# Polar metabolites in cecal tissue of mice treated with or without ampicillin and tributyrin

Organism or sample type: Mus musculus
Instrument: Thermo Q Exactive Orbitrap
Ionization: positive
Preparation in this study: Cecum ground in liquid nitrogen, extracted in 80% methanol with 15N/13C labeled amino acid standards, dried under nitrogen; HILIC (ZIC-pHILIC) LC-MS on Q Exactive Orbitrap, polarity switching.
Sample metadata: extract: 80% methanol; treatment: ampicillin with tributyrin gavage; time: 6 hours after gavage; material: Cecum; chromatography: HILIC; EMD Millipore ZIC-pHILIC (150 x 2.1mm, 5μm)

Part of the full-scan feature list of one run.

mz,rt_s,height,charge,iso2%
236.113,818,1.2e5,-,-
187.070,818,1.0e5,-,-
226.180,818,9.1e4,-,-
70.065,818,8.8e4,-,-
218.102,818,8.3e4,-,-
226.082,818,8.1e4,-,-
167.013,818,8.1e4,-,-
101.115,818,6.8e4,-,-
113.071,818,6.8e4,-,-
204.098,818,6.7e4,-,-
115.123,818,6.4e4,-,-
256.093,818,6.1e4,-,-
132.102,820,5.8e5,-,-
266.160,820,4.1e5,1,-
276.196,820,3.7e5,-,-
172.133,820,3.4e5,-,-
194.117,820,1.7e5,-,-
199.082,820,1.6e5,-,-
286.151,820,1.4e5,-,-
224.113,820,1.3e5,-,-
164.091,820,1.3e5,-,-
259.092,820,1.3e5,-,-
185.056,820,1.1e5,-,-
191.164,820,1.1e5,-,-
279.119,820,1.1e5,-,-
367.164,820,1.0e5,-,-
323.127,820,1.0e5,-,-
117.102,820,9.9e4,-,-
111.068,820,9.8e4,-,-
84.055,820,8.6e4,-,-
350.228,820,7.1e4,-,-
172.097,820,6.8e4,-,-
168.096,820,6.7e4,-,-
328.106,820,6.5e4,-,-
230.186,820,6.2e4,-,-
572.196,820,1.2e5,1,8
440.177,820,6.9e4,1,-
83.060,822,4.7e5,-,-
132.066,822,4.0e5,-,-
164.085,822,4.0e5,-,-
118.079,822,3.7e5,-,-
82.052,822,2.8e5,-,-
192.086,822,2.1e5,-,-
361.171,822,2.1e5,-,-
235.092,822,1.4e5,-,-
184.073,822,1.3e5,-,-
174.087,822,1.3e5,-,-
138.066,822,9.7e4,-,-
261.108,822,7.6e4,-,-
275.135,822,7.2e4,-,-
194.102,822,7.0e4,-,-
76.076,822,6.1e4,-,-
810.133,822,7.4e4,1,9
282.118,824,5.7e5,-,-
191.102,824,3.7e5,-,-
195.086,824,3.2e5,-,-
192.050,824,1.3e5,-,-
357.139,824,1.3e5,-,-
244.118,824,9.9e4,-,-
98.984,824,9.4e4,-,-
253.121,824,9.2e4,-,-
219.097,824,7.9e4,-,-
171.149,824,7.8e4,-,-
366.108,824,7.1e4,-,-
225.072,824,6.9e4,-,-
210.061,824,5.7e4,-,-
162.076,826,5.1e5,-,-
92.016,826,3.9e5,-,-
264.108,826,1.8e5,-,-
232.081,826,1.1e5,-,-
144.066,826,1.1e5,-,-
96.922,826,7.9e4,-,-
284.097,826,7.2e4,-,-
112.895,826,6.7e4,-,-
348.129,826,6.7e4,-,-
366.064,826,5.7e4,-,-
204.087,828,6.1e5,1,-
365.105,828,5.9e5,-,-
248.113,828,5.7e5,1,-
180.086,828,5.5e5,-,-
381.079,828,3.1e5,1,-
220.081,828,2.4e5,-,-
148.060,828,2.2e5,-,-
163.060,828,1.9e5,-,-
169.035,828,1.5e5,-,-
170.117,828,1.2e5,-,-
228.098,828,9.1e4,-,-
256.165,828,8.0e4,-,-
283.122,828,7.8e4,-,-
198.097,828,5.9e4,-,-
328.114,830,4.0e5,1,-
145.049,830,2.7e5,-,-
308.091,830,1.6e5,-,-
169.986,830,1.2e5,-,-
185.959,830,1.1e5,-,-
342.139,830,1.0e5,-,-
343.123,830,1.0e5,-,-
201.016,830,1.0e5,-,-
117.054,830,9.9e4,-,-
302.071,830,9.2e4,-,-
98.060,830,7.3e4,-,-
330.139,830,7.1e4,-,-
223.081,830,7.0e4,-,-
258.118,830,6.8e4,-,-
150.055,830,5.7e4,-,-
713.067,830,5.8e5,1,79
711.070,830,4.6e5,1,-
446.054,830,3.0e5,-,-
717.061,830,2.6e5,1,40
444.057,830,2.6e5,-,-
709.073,830,2.3e5,1,-
448.051,830,1.9e5,-,-
499.057,830,1.5e5,1,78
497.060,830,1.2e5,-,-
442.060,830,9.7e4,-,-
450.048,830,7.9e4,-,-
503.050,830,6.3e4,-,-
707.076,830,5.7e4,-,-
127.039,832,2.8e5,-,-
85.028,832,2.3e5,-,-
325.113,832,2.0e5,-,-
97.028,832,1.6e5,-,-
163.978,832,1.3e5,-,-
99.044,832,1.1e5,-,-
229.129,832,9.0e4,-,-
126.055,832,8.0e4,-,-
245.113,832,7.8e4,-,-
117.066,832,7.3e4,-,-
217.129,832,6.4e4,-,-
362.101,832,5.7e4,-,-
443.166,832,6.1e4,1,-
176.103,833,4.9e5,-,-
374.165,833,3.7e5,-,-
148.004,833,3.1e5,-,-
367.150,833,1.5e5,-,-
81.033,833,1.5e5,-,-
109.028,833,1.4e5,-,-
183.086,833,8.8e4,-,-
189.087,833,8.1e4,-,-
182.081,833,6.5e4,-,-
523.049,834,2.3e5,1,16
539.022,834,1.0e5,1,26
556.261,834,6.4e4,-,-
300.129,835,4.3e5,-,-
161.092,835,1.5e5,-,-
292.102,835,1.4e5,-,-
72.044,835,1.2e5,-,-
265.091,835,1.1e5,-,-
254.069,835,8.6e4,-,-
128.107,835,6.9e4,-,-
773.077,836,5.1e5,1,28
266.123,837,6.0e5,-,-
386.165,837,4.9e5,-,-
190.118,837,4.3e5,-,-
69.033,837,3.6e5,-,-
276.119,837,2.1e5,-,-
137.046,837,1.5e5,-,-
264.119,837,1.1e5,-,-
144.982,837,1.0e5,-,-
127.086,837,7.9e4,-,-
626.080,838,4.6e5,1,22
751.095,838,2.9e5,1,27
128.070,839,2.3e5,-,-
58.065,839,1.7e5,-,-
80.049,839,1.4e5,-,-
144.048,839,1.2e5,-,-
75.031,839,1.2e5,-,-
295.113,839,1.0e5,-,-
103.061,839,8.5e4,-,-
310.113,841,4.3e5,-,-
274.092,841,2.5e5,-,-
255.097,841,2.4e5,-,-
150.112,841,1.6e5,-,-
57.021,841,1.2e5,-,-
150.084,843,1.4e5,-,-
482.154,843,7.3e4,1,-
129.066,845,4.3e5,-,-
135.101,845,4.0e5,-,-
59.037,845,2.9e5,-,-
206.654,845,1.3e5,-,-
574.094,845,3.9e5,1,4
376.051,847,5.6e5,-,-
191.066,847,1.8e5,-,-
55.018,847,1.2e5,-,-
522.120,847,6.6e5,1,13
647.135,847,3.1e5,1,19
772.149,847,2.4e5,1,24
56.050,849,6.9e5,-,-
131.047,849,6.9e5,-,-
127.019,849,4.2e5,-,-
147.134,849,2.8e5,-,-
74.023,849,2.1e5,-,-
168.044,849,2.0e5,-,-
203.114,849,1.2e5,-,-
85.052,849,1.1e5,-,-
59.037,852,1.8e5,-,-
189.087,854,4.1e5,-,-
119.089,854,2.4e5,-,-
342.166,854,2.1e5,-,-
147.135,854,2.0e5,-,-
124.039,854,1.5e5,-,-
282.118,854,1.1e5,-,-
198.124,856,6.0e5,-,-
187.144,856,3.1e5,-,-
358.164,856,2.1e5,-,-
132.065,856,1.2e5,-,-
130.098,856,6.8e4,-,-
664.785,856,5.9e4,1,-
161.128,858,3.0e5,-,-
137.046,858,1.6e5,-,-
133.080,858,1.4e5,-,-
228.196,858,1.1e5,-,-
144.102,858,9.4e4,-,-
102.128,860,4.5e5,-,-
166.086,860,1.3e5,-,-
150.058,860,7.8e4,-,-
216.087,860,6.4e4,-,-
773.077,860,4.5e5,1,30
523.049,860,2.3e5,1,16
539.022,860,1.1e5,1,22
789.050,860,5.7e4,1,34
116.082,862,1.5e5,-,-
121.105,862,9.9e4,-,-
119.058,862,9.3e4,-,-
201.054,862,9.2e4,-,-
171.149,862,9.1e4,-,-
398.033,862,8.1e4,-,-
232.093,862,8.1e4,-,-
329.149,862,6.9e4,-,-
508.105,862,7.9e4,1,13
795.059,862,7.7e4,1,24
633.119,862,5.9e4,1,17
90.091,864,6.8e5,-,-
169.058,864,2.9e5,-,-
103.086,864,2.4e5,-,-
185.032,864,1.4e5,-,-
246.079,864,1.4e5,-,-
241.154,864,1.3e5,-,-
111.055,864,1.2e5,-,-
409.181,864,1.2e5,-,-
103.061,864,9.3e4,-,-
247.129,864,9.2e4,-,-
273.148,864,8.6e4,-,-
231.097,864,7.8e4,-,-
162.076,866,3.5e5,-,-
148.004,866,3.0e5,-,-
157.074,866,1.6e5,-,-
272.172,866,1.5e5,-,-
163.978,866,1.2e5,-,-
244.191,866,1.1e5,-,-
148.097,866,1.0e5,-,-
158.081,866,8.6e4,-,-
101.115,866,7.2e4,-,-
341.157,866,6.6e4,-,-
116.034,868,4.1e5,-,-
130.159,868,3.7e5,-,-
171.017,868,2.6e5,-,-
117.066,868,1.9e5,-,-
284.080,868,1.9e5,-,-
79.043,868,1.2e5,-,-
198.076,868,9.0e4,-,-
175.071,868,8.7e4,-,-
169.986,868,7.9e4,-,-
195.088,868,7.9e4,-,-
84.081,868,7.7e4,-,-
100.050,868,6.7e4,-,-
64.016,868,5.8e4,-,-
59.060,869,4.1e5,-,-
248.113,869,3.1e5,1,-
244.165,869,1.6e5,-,-
134.058,869,1.3e5,-,-
276.166,869,1.1e5,-,-
89.079,869,9.8e4,-,-
175.108,869,8.5e4,-,-
292.120,869,7.6e4,-,-
175.144,869,7.3e4,-,-
177.024,869,5.9e4,-,-
477.211,870,1.3e5,-,-
246.156,871,3.5e5,-,-
61.040,871,3.1e5,-,-
365.105,871,1.4e5,-,-
318.129,871,1.3e5,-,-
381.079,871,1.3e5,-,-
136.589,871,1.0e5,-,-
114.055,871,7.4e4,-,-
129.138,871,6.2e4,-,-
116.107,871,6.2e4,-,-
157.061,871,5.9e4,-,-
170.081,871,5.8e4,-,-
490.159,872,1.2e5,1,-
233.113,873,4.1e5,-,-
203.102,873,1.1e5,-,-
122.081,873,1.0e5,-,-
240.098,873,7.8e4,-,-
189.098,873,6.1e4,-,-
288.119,873,6.1e4,-,-
475.177,874,6.9e4,1,-
227.114,875,6.4e5,1,-
151.035,875,2.3e5,-,-
204.134,875,1.6e5,-,-
163.071,875,1.3e5,-,-
291.097,875,9.6e4,-,-
167.013,875,9.2e4,-,-
323.181,875,6.1e4,-,-
686.098,876,2.6e5,1,27
457.168,876,1.1e5,1,9
59.060,877,4.2e5,-,-
238.045,877,3.6e5,-,-
150.076,877,2.7e5,-,-
254.019,877,2.2e5,-,-
330.095,877,1.8e5,-,-
234.077,877,1.7e5,-,-
288.228,877,1.7e5,-,-
427.151,877,1.5e5,-,-
245.113,877,1.4e5,-,-
417.186,877,1.4e5,-,-
198.089,877,1.3e5,-,-
246.145,877,1.3e5,-,-
206.102,877,1.1e5,-,-
214.099,877,1.1e5,-,-
323.145,877,9.8e4,-,-
97.028,877,9.7e4,-,-
118.122,877,9.4e4,-,-
338.341,877,9.1e4,-,-
280.139,877,9.1e4,-,-
200.068,877,8.8e4,-,-
305.134,877,7.3e4,-,-
262.148,877,6.6e4,-,-
248.160,877,6.6e4,-,-
320.091,877,6.4e4,-,-
350.121,877,6.1e4,-,-
145.097,877,5.7e4,-,-
702.071,878,9.8e4,1,-
74.060,879,2.7e5,-,-
172.116,879,1.5e5,-,-
145.119,879,1.3e5,-,-
345.560,879,1.3e5,-,-
277.199,879,8.8e4,-,-
255.134,879,8.4e4,-,-
428.036,879,6.5e4,-,-
768.089,879,1.3e5,1,13
692.129,879,1.0e5,1,-
453.101,879,7.1e4,-,-
198.052,881,7.6e5,-,-
120.065,881,7.1e5,-,-
261.144,881,5.2e5,-,-
70.065,881,4.3e5,-,-
164.092,881,3.0e5,-,-
320.037,881,2.2e5,-,-
241.063,881,1.9e5,-,-
431.119,881,1.8e5,-,-
253.122,881,1.0e5,-,-
173.021,881,9.6e4,-,-
260.053,881,8.8e4,-,-
256.165,881,6.8e4,-,-
178.071,881,6.2e4,-,-
690.112,881,5.1e5,1,-
524.057,881,2.5e5,1,5
444.082,881,2.3e5,2,-
439.105,881,1.5e5,1,-
668.108,881,1.5e5,2,-
689.116,881,1.4e5,-,-
448.166,881,1.0e5,1,-
646.175,881,6.2e4,-,-
277.103,883,6.9e5,1,-
242.059,883,6.0e5,1,-
110.057,883,5.9e5,-,-
133.097,883,3.2e5,-,-
115.086,883,2.4e5,-,-
114.055,883,1.7e5,-,-
58.065,883,1.2e5,-,-
218.150,883,1.2e5,-,-
188.128,883,1.2e5,-,-
240.142,883,1.0e5,-,-
97.076,883,7.1e4,-,-
317.095,883,6.3e4,-,-
63.048,883,6.3e4,-,-
107.047,883,5.8e4,-,-
319.040,883,5.6e4,-,-
778.181,883,8.5e4,1,-
585.109,883,7.9e4,1,-
492.192,883,6.7e4,1,-
177.100,885,6.0e5,1,-
72.978,885,3.7e5,-,-
259.092,885,3.2e5,1,-
158.092,885,1.8e5,-,-
180.086,885,1.8e5,-,-
170.117,885,1.5e5,-,-
374.066,885,1.4e5,-,-
426.047,885,9.3e4,-,-
163.060,885,8.7e4,-,-
371.229,885,8.2e4,-,-
351.198,885,8.1e4,-,-
391.159,885,7.6e4,-,-
196.080,885,5.9e4,-,-
107.070,885,5.8e4,-,-
768.121,885,6.5e5,1,-
563.126,885,2.7e5,1,5
632.216,885,1.3e5,1,-
571.112,885,1.0e5,1,-
